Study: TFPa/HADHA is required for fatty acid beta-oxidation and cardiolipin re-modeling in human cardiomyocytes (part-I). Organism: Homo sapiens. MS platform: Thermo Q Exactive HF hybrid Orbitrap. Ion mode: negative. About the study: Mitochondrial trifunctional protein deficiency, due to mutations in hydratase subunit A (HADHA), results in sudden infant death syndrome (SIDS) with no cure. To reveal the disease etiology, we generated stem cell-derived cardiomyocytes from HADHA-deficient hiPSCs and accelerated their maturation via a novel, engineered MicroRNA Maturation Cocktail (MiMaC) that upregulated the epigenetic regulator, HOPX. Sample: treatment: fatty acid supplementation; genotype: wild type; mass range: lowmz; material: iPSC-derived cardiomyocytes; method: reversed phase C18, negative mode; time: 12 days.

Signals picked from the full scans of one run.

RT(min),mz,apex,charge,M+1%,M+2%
10.84,130.040,3.3e5,-,-,-
10.84,132.056,2.5e5,-,-,-
10.84,269.212,1.7e5,-,-,-
10.87,212.052,1.5e5,-,-,-
10.87,620.465,1.2e5,-,-,-
10.89,212.129,7.8e5,-,-,-
10.89,111.019,1.2e5,-,-,-
10.90,101.932,6.7e5,-,-,-
10.90,128.034,1.2e5,-,-,-
10.90,303.145,1.2e5,-,-,-
10.90,394.288,2.3e5,-,-,-
10.90,1001.808,1.3e5,-,-,-
10.90,778.596,1.2e5,-,-,-
10.91,212.016,7.2e5,-,-,-
10.91,140.985,1.7e5,-,-,-
10.92,227.092,1.2e5,-,-,-
10.94,114.935,2.0e5,-,-,-
10.94,338.962,1.2e5,-,-,-
10.95,212.056,2.8e5,-,-,-
10.95,212.097,1.5e5,-,-,-
10.96,212.015,6.9e5,-,-,-
10.96,119.024,1.9e5,-,-,-
10.96,212.928,1.5e5,-,-,-
10.96,212.100,1.4e5,-,-,-
10.96,211.226,1.3e5,-,-,-
10.97,101.932,8.1e5,1,5,-
10.97,208.351,1.5e5,-,-,-
10.97,266.963,1.3e5,-,-,-
10.97,395.266,1.2e5,-,-,-
10.98,481.331,1.3e5,-,-,-
10.98,116.927,7.9e5,-,-,-
10.98,132.019,4.1e5,-,-,-
10.98,215.898,1.5e5,-,-,-
10.99,114.935,1.7e5,-,-,-
11.00,212.132,7.9e5,-,-,-
11.02,493.361,1.7e5,-,-,-
11.02,469.266,1.5e5,-,-,-
11.02,145.051,1.3e5,-,-,-
11.03,116.920,2.4e5,-,-,-
11.03,192.958,1.4e5,-,-,-
11.04,211.228,2.4e5,-,-,-
11.04,212.926,2.3e5,-,-,-
11.04,620.464,1.5e5,-,-,-
11.05,212.134,4.9e5,-,-,-
11.05,185.911,1.5e5,-,-,-
11.06,166.993,1.2e5,-,-,-
11.07,119.946,7.1e5,-,-,-
11.07,141.052,4.0e5,-,-,-
11.07,465.325,2.5e5,-,-,-
11.07,279.233,2.4e5,-,-,-
11.07,159.985,1.6e5,-,-,-
11.07,1001.808,1.6e5,-,-,-
11.07,223.984,1.2e5,-,-,-
11.07,330.964,1.4e5,-,-,-
11.08,212.128,6.5e5,-,-,-
11.08,577.415,3.0e5,1,39,-
11.09,214.080,5.6e5,-,-,-
11.09,144.027,1.9e5,-,-,-
11.09,157.970,1.7e5,-,-,-
11.09,508.376,1.6e5,-,-,-
11.10,341.128,1.8e5,-,-,-
11.10,104.953,1.3e5,-,-,-
11.10,148.051,1.6e5,-,-,-
11.11,212.086,8.6e5,-,-,-
11.11,151.039,2.2e5,-,-,-
11.11,389.291,1.6e5,-,-,-
11.13,212.020,7.7e5,1,11,-
11.13,114.935,2.2e5,-,-,-
11.14,199.170,1.5e5,-,-,-
11.14,405.304,3.8e5,-,-,-
11.14,339.200,2.7e5,-,-,-
11.14,394.288,2.3e5,-,-,-
11.14,211.228,2.3e5,-,-,-
11.14,212.926,2.2e5,-,-,-
11.14,391.319,2.0e5,-,-,-
11.14,285.271,1.7e5,-,-,-
11.14,273.979,1.7e5,-,-,-
11.14,391.198,1.4e5,-,-,-
11.14,469.266,1.4e5,-,-,-
11.14,345.156,1.3e5,-,-,-
11.14,805.625,1.2e5,-,-,-
11.14,345.016,1.2e5,-,-,-
11.14,563.399,1.2e5,-,-,-
11.14,300.127,1.2e5,-,-,-
11.15,120.055,3.3e5,-,-,-
11.15,933.727,2.8e5,-,-,-
11.15,493.359,1.9e5,-,-,-
11.15,352.978,1.5e5,-,-,-
11.15,303.145,1.2e5,-,-,-
11.16,158.938,1.5e5,-,-,-
11.17,114.935,2.0e5,-,-,-
11.17,403.307,1.5e5,-,-,-
11.17,241.108,1.8e5,-,-,-
11.17,107.024,1.7e5,-,-,-
11.17,705.554,1.6e5,-,-,-
11.17,348.966,1.5e5,-,-,-
11.17,311.296,1.4e5,-,-,-
11.17,143.107,1.2e5,-,-,-
11.18,820.643,1.8e5,-,-,-
11.18,777.594,1.7e5,-,-,-
11.19,263.013,1.2e5,-,-,-
11.21,185.911,1.7e5,-,-,-
11.21,140.985,1.9e5,-,-,-
11.21,146.024,1.3e5,-,-,-
11.21,391.143,1.3e5,-,-,-
11.21,123.055,1.2e5,-,-,-
11.23,302.969,1.4e5,-,-,-
11.24,119.946,5.9e5,-,-,-
11.26,134.046,2.7e5,-,-,-
11.27,934.731,2.9e5,-,-,-
11.27,352.978,1.6e5,-,-,-
11.27,198.059,1.6e5,-,-,-
11.27,373.010,1.3e5,-,-,-
11.28,116.927,7.7e5,-,-,-
11.28,215.900,1.3e5,-,-,-
11.28,212.016,7.6e5,-,-,-
11.28,157.051,1.8e5,-,-,-
11.28,339.327,1.4e5,-,-,-
11.28,212.100,1.3e5,-,-,-
11.31,212.056,2.2e5,-,-,-
11.32,212.130,8.0e5,-,-,-
11.32,160.973,3.4e5,-,-,-
11.32,107.024,1.6e5,-,-,-
11.32,141.046,1.2e5,-,-,-
11.33,222.017,1.2e5,-,-,-
11.34,118.040,3.7e5,-,-,-
11.34,211.226,1.5e5,-,-,-
11.34,508.350,1.3e5,-,-,-
11.35,481.331,1.9e5,-,-,-
11.35,212.928,1.6e5,-,-,-
11.35,216.934,1.3e5,-,-,-
11.35,212.016,7.6e5,-,-,-
11.35,102.931,2.8e5,-,-,-
11.35,934.729,2.0e5,-,-,-
11.35,140.985,1.5e5,-,-,-
11.35,919.711,1.2e5,1,87,-
11.36,394.263,6.2e5,1,24,-
11.36,156.980,5.6e5,-,-,-
11.37,220.020,2.3e5,-,-,-
11.37,185.081,1.7e5,-,-,-
11.37,305.023,1.5e5,-,-,-
11.38,370.244,1.9e5,-,-,-
11.38,117.927,1.2e5,-,-,-
11.39,212.049,1.2e5,-,-,-
11.40,212.133,6.8e5,-,-,-
11.41,212.097,1.4e5,-,-,-
11.43,208.350,1.4e5,-,-,-
11.44,212.129,7.6e5,1,13,-
11.45,493.360,1.8e5,-,-,-
11.45,141.052,3.4e5,-,-,-
11.46,203.023,1.4e5,-,-,-
11.47,134.046,2.5e5,-,-,-
11.47,311.296,1.6e5,-,-,-
11.47,211.230,1.4e5,-,-,-
11.47,185.910,1.3e5,-,-,-
11.48,705.554,1.7e5,-,-,-
11.48,777.593,1.5e5,1,33,-
11.49,158.938,1.7e5,-,-,-
11.49,145.050,1.2e5,-,-,-
11.49,120.055,3.1e5,-,-,-
11.49,212.056,2.2e5,-,-,-
11.49,473.282,1.3e5,-,-,-
11.50,140.985,1.6e5,-,-,-
11.50,266.963,1.4e5,-,-,-
11.50,1001.809,1.3e5,-,-,-
11.51,243.953,5.1e5,-,-,-
11.51,116.971,4.9e5,-,-,-
11.51,279.233,1.9e5,-,-,-
11.53,215.897,1.6e5,-,-,-
11.53,208.353,1.6e5,-,-,-
11.54,234.975,8.2e5,-,-,-
11.54,135.035,1.8e5,-,-,-
11.55,344.979,5.1e5,-,-,-
11.55,330.964,3.1e5,-,-,-
11.55,172.993,1.2e5,-,-,-
11.56,212.018,8.4e5,-,-,-
11.56,140.985,2.1e5,-,-,-
11.56,198.059,1.8e5,-,-,-
11.56,143.070,1.3e5,-,-,-
11.56,212.090,4.1e5,-,-,-
11.56,141.009,1.4e5,-,-,-
11.57,393.295,9.0e5,-,-,-
11.57,155.070,4.6e5,-,-,-
11.57,363.258,3.0e5,-,-,-
11.57,277.028,2.9e5,-,-,-
11.57,391.258,2.5e5,-,-,-
11.57,211.227,1.9e5,-,-,-
11.57,212.927,1.8e5,-,-,-
11.57,316.984,1.7e5,-,-,-
11.57,172.957,1.6e5,-,-,-
11.57,303.145,1.4e5,-,-,-
11.57,136.051,1.3e5,-,-,-
11.57,331.000,1.3e5,-,-,-
11.57,433.244,1.3e5,-,-,-
11.57,391.148,1.2e5,-,-,-
11.58,269.088,9.7e5,-,-,-
11.58,142.019,9.3e5,-,-,-
11.58,141.052,6.4e5,-,-,-
11.58,255.073,4.4e5,-,-,-
11.58,155.001,3.1e5,-,-,-
